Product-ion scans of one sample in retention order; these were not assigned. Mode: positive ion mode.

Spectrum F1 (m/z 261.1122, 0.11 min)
261.109 <100%>
213.968 <11%>
136.913 <7%>
205.076 <5%>
169.082 <5%>

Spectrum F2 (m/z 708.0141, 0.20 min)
708.011 <100%>
705.980 <84%>
602.016 <31%>
443.884 <22%>
690.012 <22%>
214.921 <20%>
250.939 <19%>
582.013 <18%>
348.940 <17%>
232.928 <16%>

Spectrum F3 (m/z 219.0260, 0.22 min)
219.026 <100%>
200.043 <48%>
191.041 <14%>
209.050 <11%>
182.031 <7%>
146.993 <5%>
162.005 <5%>
168.002 <5%>
171.005 <5%>
177.006 <4%>

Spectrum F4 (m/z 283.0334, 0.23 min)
192.054 <100%>
183.049 <38%>
193.053 <14%>
174.044 <10%>
162.044 <9%>
184.048 <9%>
200.045 <9%>
191.036 <9%>
203.037 <8%>
127.035 <8%>

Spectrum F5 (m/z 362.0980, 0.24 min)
203.051 <100%>
273.081 <49%>
192.053 <36%>
185.042 <32%>
272.066 <31%>
281.069 <21%>
263.061 <21%>
145.047 <20%>
127.036 <16%>
163.062 <12%>

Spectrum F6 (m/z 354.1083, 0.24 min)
272.067 <100%>
203.052 <93%>
273.085 <66%>
264.079 <44%>
145.050 <30%>
245.050 <25%>
266.065 <22%>
281.066 <21%>
173.042 <20%>
183.056 <18%>

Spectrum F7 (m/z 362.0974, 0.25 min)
203.052 <100%>
273.084 <47%>
185.043 <46%>
272.068 <43%>
281.071 <32%>
192.055 <26%>
163.058 <26%>
127.036 <25%>
200.043 <25%>
145.045 <23%>

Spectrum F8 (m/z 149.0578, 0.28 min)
149.058 <100%>
84.042 <17%>
130.048 <10%>
105.030 <8%>
102.049 <6%>
137.028 <5%>
119.015 <4%>
112.034 <3%>
128.017 <3%>
119.043 <3%>

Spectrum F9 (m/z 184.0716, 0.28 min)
184.072 <100%>
159.967 <42%>
141.954 <16%>
160.970 <13%>
90.944 <12%>
117.000 <9%>
99.039 <8%>
124.985 <7%>
137.096 <7%>
143.963 <7%>

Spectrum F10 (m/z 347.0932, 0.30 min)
347.096 <100%>
231.086 <41%>
261.026 <15%>
221.055 <11%>
169.036 <11%>
210.087 <10%>
279.045 <9%>
216.054 <9%>
155.845 <8%>
231.983 <8%>

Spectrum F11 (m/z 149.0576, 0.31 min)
149.058 <100%>
105.032 <14%>
84.042 <10%>
128.020 <6%>
130.053 <5%>
98.009 <4%>
121.009 <4%>
127.011 <3%>
127.067 <3%>
88.033 <3%>

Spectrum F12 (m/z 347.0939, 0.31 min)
347.094 <100%>
345.083 <20%>
231.076 <19%>
189.072 <16%>
200.095 <10%>
214.087 <9%>
215.053 <9%>
136.059 <8%>
164.089 <8%>
205.009 <8%>

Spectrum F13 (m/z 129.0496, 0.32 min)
129.050 <100%>
84.040 <30%>
106.939 <2%>
101.056 <2%>
104.967 <2%>
101.013 <2%>
85.020 <1%>

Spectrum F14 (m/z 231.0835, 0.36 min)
231.084 <100%>
144.959 <20%>
185.055 <20%>
176.032 <19%>
207.020 <19%>
208.996 <19%>
190.090 <17%>
188.984 <17%>
203.067 <17%>
220.057 <17%>

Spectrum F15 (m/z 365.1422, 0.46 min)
365.138 <100%>
245.071 <4%>
182.046 <4%>
105.031 <3%>
217.053 <3%>
328.108 <3%>
178.072 <3%>
267.077 <3%>
275.903 <2%>
302.953 <2%>

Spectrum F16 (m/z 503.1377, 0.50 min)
503.139 <100%>
341.085 <47%>
325.092 <13%>
342.088 <12%>
268.162 <10%>
352.061 <9%>
338.036 <9%>
91.034 <9%>
149.039 <8%>
407.907 <8%>

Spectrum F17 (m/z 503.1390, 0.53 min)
503.138 <100%>
341.082 <32%>
340.082 <6%>
337.112 <6%>
289.071 <5%>
188.129 <4%>
388.040 <4%>
270.990 <4%>
178.033 <4%>
158.995 <3%>

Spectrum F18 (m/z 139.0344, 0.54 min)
139.034 <100%>
95.048 <10%>
97.022 <7%>
111.082 <7%>
111.040 <6%>
120.038 <5%>
97.058 <4%>

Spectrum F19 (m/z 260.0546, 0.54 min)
243.052 <100%>
177.006 <37%>
232.982 <37%>
202.998 <36%>
155.065 <33%>
161.022 <33%>
225.028 <33%>
191.023 <32%>
260.054 <32%>
137.095 <31%>

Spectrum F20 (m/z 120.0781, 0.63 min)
120.078 <100%>
103.050 <15%>
93.066 <7%>
78.976 <3%>

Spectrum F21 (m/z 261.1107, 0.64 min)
261.112 <100%>
101.060 <13%>
85.059 <9%>
171.030 <8%>
214.965 <7%>
99.041 <6%>
129.052 <6%>
217.042 <6%>
227.092 <6%>
141.954 <5%>

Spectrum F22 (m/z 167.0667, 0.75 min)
167.066 <100%>
149.063 <12%>
84.954 <12%>
165.034 <10%>
120.982 <8%>
132.061 <8%>
162.019 <7%>
105.032 <6%>
139.112 <6%>
143.994 <6%>

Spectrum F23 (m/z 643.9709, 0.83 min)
602.028 <100%>
294.073 <80%>
337.112 <80%>
489.472 <72%>
333.137 <67%>
339.109 <59%>
482.871 <59%>
432.042 <57%>
526.096 <52%>
562.790 <52%>

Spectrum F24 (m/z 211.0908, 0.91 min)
149.058 <100%>
105.032 <18%>
150.065 <18%>
211.091 <15%>
208.988 <13%>
117.066 <10%>
129.087 <10%>
135.133 <9%>
169.084 <8%>
148.015 <7%>

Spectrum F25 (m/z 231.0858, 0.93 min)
231.085 <100%>
215.087 <28%>
160.907 <24%>
216.996 <22%>
165.002 <18%>
175.062 <18%>
158.958 <16%>
187.051 <16%>
165.943 <14%>
217.036 <11%>

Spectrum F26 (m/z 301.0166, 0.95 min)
221.058 <100%>
186.088 <33%>
223.054 <33%>
301.017 <12%>
204.039 <9%>
293.179 <8%>
193.089 <7%>
275.950 <7%>
222.062 <6%>
155.107 <6%>

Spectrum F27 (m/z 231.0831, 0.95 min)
209.068 <100%>
145.017 <78%>
159.034 <61%>
193.904 <61%>
161.003 <59%>
146.943 <54%>
125.058 <46%>
158.956 <46%>
160.938 <41%>
231.081 <39%>

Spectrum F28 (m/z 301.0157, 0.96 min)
221.060 <100%>
186.089 <35%>
301.016 <24%>
222.062 <24%>
223.058 <23%>
221.019 <6%>
185.071 <4%>
263.084 <4%>
105.029 <4%>
188.954 <4%>

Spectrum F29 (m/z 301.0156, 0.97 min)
221.058 <100%>
186.090 <19%>
223.055 <17%>
301.013 <10%>
222.057 <9%>
187.091 <6%>
224.058 <5%>
185.081 <4%>
204.028 <3%>
220.056 <3%>

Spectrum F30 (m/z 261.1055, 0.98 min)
261.107 <100%>
149.034 <13%>
187.021 <10%>
85.062 <9%>
219.073 <9%>
233.030 <8%>
249.042 <8%>
171.182 <8%>
214.118 <7%>
223.069 <7%>

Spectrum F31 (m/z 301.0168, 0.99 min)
221.059 <100%>
186.090 <31%>
223.056 <30%>
222.056 <21%>
301.018 <17%>
157.082 <14%>
204.034 <7%>
185.086 <6%>
187.092 <6%>
187.031 <5%>

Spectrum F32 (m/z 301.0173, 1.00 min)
221.059 <100%>
301.017 <17%>
223.057 <16%>
186.090 <16%>
157.081 <11%>
222.059 <11%>
185.082 <7%>
208.064 <3%>
204.030 <3%>
147.078 <2%>

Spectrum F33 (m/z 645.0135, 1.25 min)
645.013 <100%>
337.100 <47%>
369.922 <30%>
555.838 <18%>
341.016 <17%>
482.454 <16%>
504.823 <16%>
602.077 <16%>
315.114 <15%>
535.146 <15%>

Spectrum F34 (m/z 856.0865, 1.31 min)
235.059 <100%>
233.079 <61%>
644.008 <48%>
236.063 <21%>
645.010 <12%>
234.086 <12%>
234.103 <12%>
699.884 <11%>
532.467 <11%>
618.922 <10%>

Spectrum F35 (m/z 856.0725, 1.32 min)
235.058 <100%>
233.080 <82%>
644.011 <40%>
234.085 <19%>
467.886 <11%>
523.876 <11%>
568.012 <10%>
576.388 <9%>
175.123 <9%>
645.888 <9%>

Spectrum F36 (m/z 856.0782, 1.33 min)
235.058 <100%>
233.077 <70%>
644.012 <45%>
234.081 <16%>
236.064 <12%>
436.528 <7%>
645.028 <7%>
233.147 <6%>
628.924 <6%>
605.030 <6%>

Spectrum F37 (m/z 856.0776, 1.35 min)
235.056 <100%>
644.009 <40%>
233.079 <32%>
236.067 <13%>
253.035 <9%>
234.087 <8%>
699.132 <7%>
488.481 <7%>
233.036 <7%>
583.009 <6%>

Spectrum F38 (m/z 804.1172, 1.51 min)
183.097 <100%>
644.018 <13%>
184.102 <11%>
622.006 <4%>
624.825 <4%>
705.177 <3%>
626.909 <3%>
224.016 <3%>
440.006 <3%>
604.953 <3%>

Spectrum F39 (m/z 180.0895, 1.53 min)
171.086 <100%>
180.089 <89%>
125.090 <13%>
143.105 <8%>
144.062 <5%>
172.090 <5%>
118.044 <4%>
127.008 <4%>
123.074 <4%>
135.049 <4%>

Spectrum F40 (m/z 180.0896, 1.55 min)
171.084 <100%>
180.091 <34%>
118.040 <8%>
145.032 <7%>
172.087 <5%>
145.017 <4%>
143.003 <4%>
162.077 <4%>
142.061 <4%>
137.056 <4%>

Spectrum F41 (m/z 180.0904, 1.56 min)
180.090 <100%>
171.084 <72%>
162.082 <12%>
125.093 <9%>
143.102 <8%>
118.044 <5%>
105.026 <4%>
153.074 <4%>
139.957 <4%>
98.098 <3%>

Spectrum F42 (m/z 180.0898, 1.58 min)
171.085 <100%>
180.089 <44%>
162.078 <8%>
125.093 <4%>
83.081 <3%>
157.050 <3%>
140.059 <2%>
129.022 <2%>
170.992 <2%>
144.092 <2%>

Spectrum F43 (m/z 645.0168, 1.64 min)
645.015 <100%>
518.914 <47%>
315.008 <36%>
183.099 <35%>
466.836 <30%>
348.939 <29%>
244.080 <28%>
479.443 <28%>
527.753 <28%>
534.615 <28%>

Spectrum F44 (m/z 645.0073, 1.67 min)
645.014 <100%>
233.085 <36%>
513.988 <27%>
384.891 <25%>
473.013 <25%>
479.009 <25%>
637.139 <24%>
249.151 <23%>
390.954 <23%>
414.986 <22%>

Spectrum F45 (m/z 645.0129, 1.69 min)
645.015 <100%>
366.135 <92%>
455.998 <76%>
328.993 <65%>
364.956 <65%>
429.059 <57%>
604.052 <55%>
427.489 <53%>
149.060 <51%>
337.104 <51%>

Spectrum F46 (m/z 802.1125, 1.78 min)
181.082 <100%>
183.097 <62%>
644.017 <14%>
337.108 <8%>
546.798 <7%>
203.991 <7%>
182.085 <6%>
618.784 <6%>
526.836 <6%>
315.024 <6%>

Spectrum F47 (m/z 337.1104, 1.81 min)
337.106 <100%>
181.084 <10%>
230.057 <1%>
87.078 <1%>
275.059 <1%>
273.800 <1%>

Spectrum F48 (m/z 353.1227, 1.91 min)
353.124 <100%>
195.066 <14%>
217.087 <13%>
290.023 <11%>
245.079 <10%>
177.052 <10%>
149.060 <9%>
304.162 <8%>
345.226 <8%>
351.097 <8%>

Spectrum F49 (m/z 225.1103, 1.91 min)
225.111 <100%>
203.060 <9%>
96.042 <8%>
145.925 <8%>
158.962 <8%>
165.051 <7%>
159.968 <7%>
149.051 <6%>
160.076 <6%>
197.017 <6%>

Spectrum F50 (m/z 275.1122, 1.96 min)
275.112 <100%>
212.798 <15%>
163.033 <12%>
190.017 <10%>
237.060 <9%>
168.121 <8%>
158.051 <7%>
229.934 <7%>
260.008 <7%>
97.025 <7%>

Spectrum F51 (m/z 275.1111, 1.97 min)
275.112 <100%>
215.054 <13%>
234.939 <10%>
251.083 <10%>
164.047 <9%>
190.982 <7%>
165.166 <7%>
229.029 <7%>
219.973 <6%>
252.025 <6%>

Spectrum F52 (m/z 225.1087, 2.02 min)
225.108 <100%>
209.154 <11%>
216.149 <8%>
111.078 <7%>
205.038 <6%>
205.056 <6%>
139.034 <6%>
141.093 <6%>
195.078 <6%>
216.970 <6%>

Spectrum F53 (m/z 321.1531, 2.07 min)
321.153 <100%>
303.140 <22%>
186.097 <14%>
221.082 <12%>
304.180 <12%>
294.882 <10%>
303.752 <9%>
123.038 <8%>
259.164 <8%>
273.137 <8%>

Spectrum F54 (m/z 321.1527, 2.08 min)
321.154 <100%>
303.140 <54%>
304.143 <14%>
139.036 <5%>
278.068 <5%>
185.932 <4%>
186.048 <4%>
208.053 <4%>
302.108 <4%>
168.984 <3%>

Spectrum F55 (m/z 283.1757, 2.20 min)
133.084 <100%>
89.056 <81%>
177.110 <59%>
134.087 <13%>
178.113 <10%>
217.040 <10%>
181.089 <9%>
163.077 <8%>
151.096 <8%>
183.908 <8%>

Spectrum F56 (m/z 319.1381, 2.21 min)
319.134 <100%>
261.131 <16%>
155.070 <6%>
274.158 <6%>
149.062 <6%>
204.078 <5%>
208.084 <5%>
238.109 <5%>
261.107 <5%>
151.039 <5%>

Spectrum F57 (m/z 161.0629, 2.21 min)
161.064 <100%>
139.048 <21%>
138.041 <13%>
110.025 <11%>
135.026 <10%>
144.944 <8%>
132.969 <7%>
114.070 <6%>
87.035 <6%>

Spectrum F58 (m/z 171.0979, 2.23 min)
171.098 <100%>
151.068 <15%>
119.031 <10%>
169.042 <9%>
124.114 <8%>
151.965 <8%>
144.062 <7%>
151.986 <7%>
131.970 <7%>
107.083 <7%>

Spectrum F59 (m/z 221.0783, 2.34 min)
221.081 <100%>
95.084 <10%>
143.062 <9%>
168.034 <8%>
203.070 <8%>
209.088 <8%>
215.026 <8%>
105.032 <7%>
152.059 <7%>
110.028 <6%>

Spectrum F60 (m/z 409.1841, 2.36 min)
409.186 <100%>
391.199 <13%>
135.076 <4%>
231.097 <4%>
121.063 <3%>
379.203 <3%>
89.058 <3%>
207.132 <3%>
274.082 <3%>
343.109 <3%>

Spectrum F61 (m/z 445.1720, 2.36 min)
145.047 <100%>
163.057 <57%>
127.035 <47%>
103.037 <37%>
85.025 <32%>
307.102 <28%>
289.090 <19%>
271.079 <19%>
205.069 <18%>
233.079 <16%>

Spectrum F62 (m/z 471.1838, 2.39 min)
471.185 <100%>
468.250 <17%>
251.126 <8%>
469.249 <5%>
259.083 <5%>
469.155 <3%>
234.086 <3%>
235.089 <2%>
441.173 <2%>
319.075 <2%>

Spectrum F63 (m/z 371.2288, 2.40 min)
133.084 <100%>
371.231 <69%>
89.056 <53%>
177.111 <42%>
369.303 <20%>
283.178 <18%>
369.187 <14%>
90.059 <12%>
341.117 <8%>
369.162 <7%>

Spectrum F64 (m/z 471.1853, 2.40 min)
471.184 <100%>
468.244 <10%>
234.085 <6%>
251.130 <5%>
469.254 <3%>
145.045 <3%>
193.046 <3%>
163.052 <3%>
469.195 <3%>
394.172 <3%>

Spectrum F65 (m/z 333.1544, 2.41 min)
333.151 <100%>
149.055 <93%>
150.060 <20%>
94.034 <11%>
259.026 <11%>
151.064 <10%>
290.127 <9%>
299.135 <9%>
109.068 <9%>
243.065 <9%>

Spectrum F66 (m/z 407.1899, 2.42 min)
407.191 <100%>
349.185 <9%>
223.087 <6%>
270.073 <6%>
161.060 <6%>
318.056 <5%>
331.048 <5%>
351.661 <5%>
366.077 <5%>
372.172 <5%>

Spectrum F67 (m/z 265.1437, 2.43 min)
182.127 <100%>
209.114 <76%>
249.111 <62%>
207.101 <59%>
163.109 <58%>
97.020 <50%>
175.073 <48%>
227.132 <48%>
193.080 <44%>
245.069 <42%>

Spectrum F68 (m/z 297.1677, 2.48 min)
297.168 <100%>
295.147 <14%>
295.116 <9%>
179.068 <7%>
170.033 <7%>
271.081 <7%>
171.119 <7%>
191.022 <7%>
193.142 <7%>
223.090 <7%>

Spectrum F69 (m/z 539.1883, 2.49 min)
539.186 <100%>
283.151 <86%>
337.105 <82%>
281.137 <59%>
181.046 <47%>
309.141 <29%>
297.170 <28%>
268.162 <23%>
297.118 <19%>
249.102 <18%>

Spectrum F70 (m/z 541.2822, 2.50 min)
541.286 <100%>
539.188 <26%>
523.273 <17%>
283.152 <16%>
337.107 <13%>
267.155 <7%>
265.108 <7%>
181.047 <6%>
249.110 <6%>
281.137 <6%>

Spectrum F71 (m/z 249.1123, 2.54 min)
249.114 <100%>
203.941 <10%>
160.085 <8%>
189.088 <8%>
171.086 <8%>
170.080 <8%>
195.057 <8%>
205.119 <6%>
159.078 <6%>
231.112 <6%>

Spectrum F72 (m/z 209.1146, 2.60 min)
209.113 <100%>
149.061 <25%>
193.122 <14%>
139.110 <10%>
173.131 <10%>
105.031 <8%>
119.083 <6%>
187.102 <6%>
192.137 <6%>
125.094 <6%>

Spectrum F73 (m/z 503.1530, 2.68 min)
503.156 <100%>
211.165 <40%>
501.201 <14%>
261.108 <14%>
500.198 <13%>
193.157 <11%>
187.115 <8%>
209.152 <7%>
153.126 <7%>
249.115 <7%>

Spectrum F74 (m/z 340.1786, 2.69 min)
340.179 <100%>
338.107 <52%>
163.072 <13%>
305.169 <11%>
181.054 <9%>
297.095 <9%>
240.081 <8%>
139.071 <7%>
231.056 <7%>
338.171 <7%>

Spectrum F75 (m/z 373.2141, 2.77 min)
211.167 <100%>
193.156 <42%>
175.148 <26%>
122.063 <16%>
144.072 <13%>
166.092 <11%>
268.100 <10%>
135.115 <10%>
123.115 <10%>
179.073 <9%>

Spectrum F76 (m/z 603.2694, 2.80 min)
415.165 <100%>
416.168 <22%>
263.081 <11%>
245.070 <10%>
227.059 <5%>
417.171 <5%>
433.175 <2%>
264.086 <2%>
337.103 <2%>
209.047 <2%>

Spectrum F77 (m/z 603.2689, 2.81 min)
415.165 <100%>
416.166 <23%>
245.066 <14%>
263.080 <11%>
227.057 <10%>
433.173 <6%>
209.046 <4%>
291.123 <4%>
365.135 <3%>
264.086 <3%>

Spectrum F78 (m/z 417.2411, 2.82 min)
133.084 <100%>
166.090 <92%>
144.075 <87%>
89.055 <81%>
415.165 <74%>
188.105 <45%>
177.111 <41%>
263.079 <41%>
245.071 <34%>
221.139 <31%>

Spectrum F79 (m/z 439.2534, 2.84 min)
144.074 <100%>
166.089 <95%>
133.086 <85%>
89.056 <71%>
177.111 <60%>
188.103 <58%>
437.251 <49%>
232.127 <49%>
221.138 <35%>
437.216 <28%>

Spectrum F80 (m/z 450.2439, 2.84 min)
450.245 <100%>
447.746 <7%>
133.083 <5%>
166.090 <4%>
177.109 <3%>
89.056 <3%>
144.073 <3%>
447.242 <3%>
448.230 <3%>
210.117 <3%>

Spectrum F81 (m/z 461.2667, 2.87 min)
133.084 <100%>
89.056 <94%>
144.075 <67%>
188.102 <62%>
177.111 <57%>
166.092 <43%>
210.117 <31%>
131.064 <18%>
265.155 <14%>
178.111 <14%>

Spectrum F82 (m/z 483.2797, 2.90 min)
89.056 <100%>
133.085 <95%>
166.090 <86%>
177.111 <74%>
481.238 <43%>
144.075 <39%>
210.113 <34%>
188.101 <32%>
483.273 <30%>
232.129 <29%>

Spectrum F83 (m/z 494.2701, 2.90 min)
494.271 <100%>
491.260 <10%>
151.035 <5%>
89.057 <4%>
491.766 <4%>
185.080 <4%>
166.092 <3%>
283.152 <3%>
483.280 <3%>
263.130 <3%>

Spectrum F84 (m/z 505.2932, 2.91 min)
133.084 <100%>
188.101 <67%>
89.056 <63%>
166.088 <58%>
177.111 <49%>
144.076 <38%>
232.128 <33%>
210.117 <27%>
254.140 <24%>
502.258 <20%>

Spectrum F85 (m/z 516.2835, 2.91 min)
516.284 <100%>
513.775 <9%>
513.274 <6%>
89.056 <4%>
188.099 <3%>
514.277 <3%>
505.287 <3%>
166.089 <3%>
144.076 <3%>
177.112 <2%>

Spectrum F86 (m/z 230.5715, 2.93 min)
105.029 <100%>
215.022 <39%>
179.002 <35%>
149.058 <35%>
197.011 <29%>
207.052 <18%>
163.027 <15%>
160.988 <15%>
150.061 <14%>
225.065 <11%>

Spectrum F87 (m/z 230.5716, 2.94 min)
105.030 <100%>
197.012 <46%>
215.022 <30%>
178.999 <28%>
207.055 <23%>
149.058 <22%>
150.060 <19%>
163.026 <18%>
225.067 <15%>
181.038 <14%>

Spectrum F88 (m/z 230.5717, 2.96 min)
105.030 <100%>
197.013 <44%>
215.023 <43%>
163.026 <22%>
149.058 <22%>
178.999 <20%>
207.053 <20%>
160.990 <15%>
225.065 <13%>
150.058 <11%>

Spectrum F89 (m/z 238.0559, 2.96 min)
105.030 <100%>
212.985 <23%>
219.135 <19%>
230.111 <19%>
221.117 <17%>
163.077 <16%>
149.048 <16%>
183.972 <11%>
170.966 <11%>
221.035 <11%>

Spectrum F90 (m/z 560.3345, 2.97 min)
133.084 <100%>
177.110 <65%>
89.056 <63%>
221.138 <32%>
243.152 <25%>
155.098 <20%>
124.078 <19%>
199.127 <17%>
351.176 <15%>
349.165 <13%>

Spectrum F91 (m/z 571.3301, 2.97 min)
133.082 <100%>
365.135 <74%>
166.091 <56%>
177.110 <42%>
89.057 <34%>
144.075 <32%>
188.101 <31%>
254.146 <25%>
181.047 <23%>
569.314 <19%>

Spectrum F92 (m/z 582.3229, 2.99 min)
582.322 <100%>
133.083 <35%>
177.114 <28%>
89.055 <13%>
221.140 <12%>
199.125 <10%>
579.317 <8%>
124.079 <7%>
571.332 <7%>
144.076 <7%>

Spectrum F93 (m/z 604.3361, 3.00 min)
604.337 <100%>
601.854 <12%>
177.109 <7%>
593.345 <5%>
166.090 <5%>
365.140 <5%>
601.326 <4%>
593.851 <3%>
89.055 <3%>
289.142 <3%>

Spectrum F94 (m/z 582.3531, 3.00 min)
133.083 <100%>
177.110 <63%>
210.114 <36%>
337.106 <35%>
89.057 <34%>
267.159 <30%>
221.140 <29%>
199.124 <29%>
131.068 <26%>
579.321 <25%>

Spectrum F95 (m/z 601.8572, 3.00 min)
133.083 <100%>
89.055 <60%>
144.077 <47%>
155.099 <47%>
601.858 <45%>
124.079 <42%>
177.108 <41%>
166.089 <36%>
221.133 <36%>
199.124 <29%>

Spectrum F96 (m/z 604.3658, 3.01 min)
133.084 <100%>
221.136 <44%>
177.111 <41%>
601.319 <29%>
87.039 <27%>
365.136 <26%>
155.096 <24%>
291.163 <20%>
601.828 <18%>
337.105 <18%>

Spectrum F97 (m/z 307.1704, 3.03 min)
307.175 <100%>
131.045 <92%>
305.135 <90%>
173.092 <42%>
187.109 <41%>
107.047 <37%>
133.061 <30%>
147.076 <22%>
213.124 <22%>
159.078 <17%>

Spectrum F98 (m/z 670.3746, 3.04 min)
670.376 <100%>
668.398 <8%>
667.875 <8%>
89.055 <7%>
325.201 <5%>
667.369 <4%>
365.138 <4%>
660.391 <4%>
133.087 <3%>
188.100 <3%>

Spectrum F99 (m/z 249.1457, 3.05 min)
249.147 <100%>
129.048 <13%>
192.018 <2%>
185.082 <2%>
209.040 <2%>
218.105 <2%>
85.025 <2%>
174.072 <2%>
236.086 <2%>
236.115 <2%>

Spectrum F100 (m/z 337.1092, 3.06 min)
337.105 <100%>
335.172 <6%>
179.064 <2%>
244.022 <2%>
118.032 <2%>
263.167 <1%>
318.172 <1%>
157.099 <1%>
317.220 <1%>
267.051 <1%>

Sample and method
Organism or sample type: Homo sapiens
MS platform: maXis
Run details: material: skin; clinical group: healthy
Data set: DrugMetabolism
MassIVE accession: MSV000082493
